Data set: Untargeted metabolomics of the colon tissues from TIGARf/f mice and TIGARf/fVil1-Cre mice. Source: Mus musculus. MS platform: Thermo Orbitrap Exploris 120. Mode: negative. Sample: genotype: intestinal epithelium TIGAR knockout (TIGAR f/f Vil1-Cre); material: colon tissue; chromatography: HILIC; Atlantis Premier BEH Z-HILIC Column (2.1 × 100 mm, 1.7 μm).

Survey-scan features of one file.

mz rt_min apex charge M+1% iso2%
299.186 0.51 6.4e5 - - -
271.191 0.51 6.3e5 - - -
165.056 0.51 6.3e5 - - -
138.588 0.51 6.2e5 - - -
271.155 0.51 6.0e5 - - -
387.238 0.51 6.0e5 - - -
215.129 0.51 5.7e5 - - -
832.534 0.51 5.6e5 - - -
183.103 0.51 5.5e5 - - -
606.917 0.51 5.4e5 - - -
535.315 0.51 5.0e5 - - -
197.118 0.51 4.9e5 - - -
256.192 0.51 4.8e5 - - -
359.280 0.51 4.8e5 - - -
872.602 0.51 4.7e5 - - -
505.257 0.51 4.3e5 - - -
303.218 0.51 4.3e5 - - -
235.134 0.51 4.2e5 - - -
556.326 0.51 4.2e5 - - -
203.087 0.52 3.3e6 - - -
173.118 0.52 2.9e6 - - -
296.082 0.52 2.4e6 - - -
219.078 0.52 2.4e6 - - -
783.578 0.52 2.3e6 1 52 -
405.264 0.52 2.3e6 1 28 -
466.294 0.52 1.7e6 - - -
257.176 0.52 1.6e6 - - -
438.299 0.52 1.6e6 - - -
203.082 0.52 1.6e6 - - -
82.961 0.52 1.4e6 - - -
270.117 0.52 1.4e6 - - -
385.069 0.52 1.4e6 - - -
201.071 0.52 1.3e6 - - -
551.254 0.52 1.2e6 - - -
487.306 0.52 1.1e6 - - -
451.306 0.52 1.1e6 - - -
973.626 0.52 1.0e6 1 60 -
227.129 0.52 1.0e6 - - -
383.243 0.52 9.4e5 - - -
473.289 0.52 9.3e5 - - -
373.259 0.52 9.2e5 - - -
301.202 0.52 8.6e5 - - -
229.145 0.52 8.0e5 - - -
149.061 0.52 7.9e5 - - -
716.415 0.52 7.6e5 - - -
438.262 0.52 7.5e5 - - -
367.212 0.52 7.5e5 - - -
910.618 0.52 7.4e5 - - -
804.503 0.52 6.9e5 - - -
464.278 0.52 6.9e5 - - -
496.304 0.52 6.8e5 - - -
466.330 0.52 6.7e5 - - -
434.267 0.52 6.7e5 - - -
566.346 0.52 6.6e5 - - -
343.212 0.52 6.4e5 - - -
267.160 0.52 6.4e5 - - -
568.268 0.52 6.4e5 - - -
345.228 0.52 6.3e5 - - -
435.251 0.52 6.2e5 - - -
576.330 0.52 6.1e5 - - -
78.959 0.52 5.3e5 - - -
121.030 0.52 4.8e5 - - -
584.359 0.52 4.8e5 - - -
359.270 0.52 4.6e5 - - -
283.155 0.52 4.5e5 - - -
848.564 0.52 4.3e5 - - -
71.050 0.52 4.2e5 - - -
133.014 0.52 3.9e5 - - -
599.320 0.52 3.4e6 1 24 -
570.341 0.52 1.8e6 - - -
522.283 0.52 1.4e6 1 35 -
597.305 0.52 1.3e6 - - -
409.236 0.52 1.2e6 - - -
947.609 0.52 1.0e6 1 41 -
489.322 0.52 9.6e5 - - -
498.262 0.52 9.0e5 - - -
371.243 0.52 9.0e5 1 34 -
141.092 0.52 8.2e5 - - -
514.324 0.52 7.2e5 - - -
272.187 0.52 7.1e5 - - -
931.616 0.52 6.7e5 - - -
159.103 0.52 6.5e5 - - -
424.247 0.52 6.2e5 - - -
568.325 0.52 6.1e5 - - -
621.305 0.52 6.0e5 - - -
169.087 0.52 5.9e5 - - -
129.092 0.52 5.5e5 - - -
499.267 0.52 5.0e5 - - -
231.160 0.52 4.6e5 - - -
408.251 0.52 4.2e5 - - -
619.289 0.52 3.0e6 1 29 -
571.289 0.52 1.6e6 1 30 -
494.288 0.52 4.6e5 - - -
123.902 0.52 4.6e5 - - -
171.103 0.53 1.7e6 - - -
93.035 0.53 7.7e5 - - -
128.035 0.53 7.5e5 - - -
248.080 0.53 7.4e5 2 27 -
443.171 0.53 6.7e5 - - -
554.324 0.54 5.3e5 - - -
112.986 0.54 1.3e6 - - -
636.349 0.55 2.2e6 - - -
141.017 0.55 2.0e6 - - -
488.284 0.55 9.2e5 - - -
425.288 0.55 6.1e5 - - -
74.025 0.55 6.0e5 - - -
595.289 0.55 4.6e5 1 45 -
115.040 0.55 3.9e5 - - -
89.024 0.55 3.1e6 - - -
201.025 0.55 1.3e6 1 17 -
652.323 0.55 4.0e5 - - -
209.990 0.56 7.4e5 - - -
112.052 0.57 2.6e6 - - -
141.017 0.57 1.7e6 - - -
228.160 0.57 4.2e5 - - -
95.025 0.58 1.6e6 - - -
125.036 0.58 7.2e5 - - -
230.997 0.58 4.7e5 - - -
89.024 0.58 2.9e6 - - -
109.029 0.58 2.3e6 1 6 -
141.017 0.58 1.9e6 - - -
188.039 0.59 2.5e6 - - -
95.025 0.60 2.8e6 1 5 -
112.986 0.60 2.8e6 - - -
204.981 0.60 4.1e5 - - -
188.039 0.60 2.4e6 - - -
241.083 0.60 9.6e5 - - -
112.052 0.61 2.5e6 - - -
211.134 0.61 1.0e6 - - -
159.103 0.61 5.1e5 - - -
161.987 0.62 4.1e5 - - -
88.040 0.64 1.2e6 - - -
369.228 0.66 1.9e6 1 23 3
174.023 0.67 6.3e5 - - -
112.052 0.67 2.4e6 - - -
141.017 0.67 1.7e6 - - -
247.028 0.67 4.6e5 1 13 -
73.029 0.67 4.5e5 - - -
137.024 0.68 9.7e5 - - -
129.056 0.68 1.2e6 - - -
188.039 0.68 1.1e6 - - -
201.025 0.69 7.4e5 - - -
168.989 0.70 2.0e6 - - -
162.903 0.70 5.7e5 - - -
200.014 0.70 4.5e5 - - -
73.029 0.71 5.0e5 - - -
93.035 0.71 4.4e5 - - -
164.900 0.71 3.7e5 - - -
137.024 0.71 2.6e6 1 9 -
146.966 0.71 1.6e6 - - -
173.987 0.71 4.3e5 - - -
115.076 0.71 5.9e5 - - -
168.989 0.72 2.0e6 - - -
115.076 0.73 7.0e5 1 9 -
201.025 0.73 6.9e5 - - -
128.035 0.73 6.1e5 1 8 -
141.017 0.73 1.8e6 - - -
83.025 0.74 4.1e5 - - -
146.966 0.74 1.9e6 - - -
171.103 0.75 1.1e6 - - -
146.966 0.75 1.8e6 - - -
182.046 0.76 2.0e6 1 10 -
138.056 0.77 3.6e5 - - -
606.353 0.79 1.8e6 1 29 9
142.087 0.79 3.7e5 - - -
245.029 0.80 1.3e6 1 9 -
101.061 0.80 8.9e5 - - -
112.017 0.80 4.5e5 - - -
193.023 0.80 4.2e5 - - -
116.929 0.80 4.0e5 - - -
126.905 0.80 3.8e5 - - -
141.017 0.81 1.0e6 - - -
195.998 0.81 4.9e5 - - -
188.002 0.81 2.6e6 1 6 4
189.034 0.81 4.5e5 - - -
259.046 0.81 3.8e5 1 14 -
195.998 0.83 4.0e5 - - -
217.018 0.83 4.4e5 1 10 -
178.880 0.84 3.8e5 - - -
157.901 0.84 4.1e5 - - -
150.064 0.84 3.9e5 - - -
168.989 0.85 1.9e6 - - -
178.880 0.85 5.8e5 - - -
141.017 0.85 1.1e6 - - -
146.908 0.85 6.8e5 - - -
149.061 0.86 3.1e6 - - -
74.025 0.88 4.1e5 - - -
189.034 0.88 1.4e6 - - -
467.301 0.90 4.8e5 - - -
109.041 0.91 4.5e5 - - -
227.067 0.91 4.0e5 1 10 -
126.905 0.91 3.9e5 - - -
157.087 0.91 3.5e5 - - -
116.929 0.92 4.1e5 - - -
89.024 0.92 2.3e6 - - -
141.017 0.92 1.7e6 - - -
201.025 0.93 7.4e5 - - -
83.025 0.93 3.9e5 - - -
233.013 0.94 4.8e5 1 7 -
168.989 0.94 1.9e6 - - -
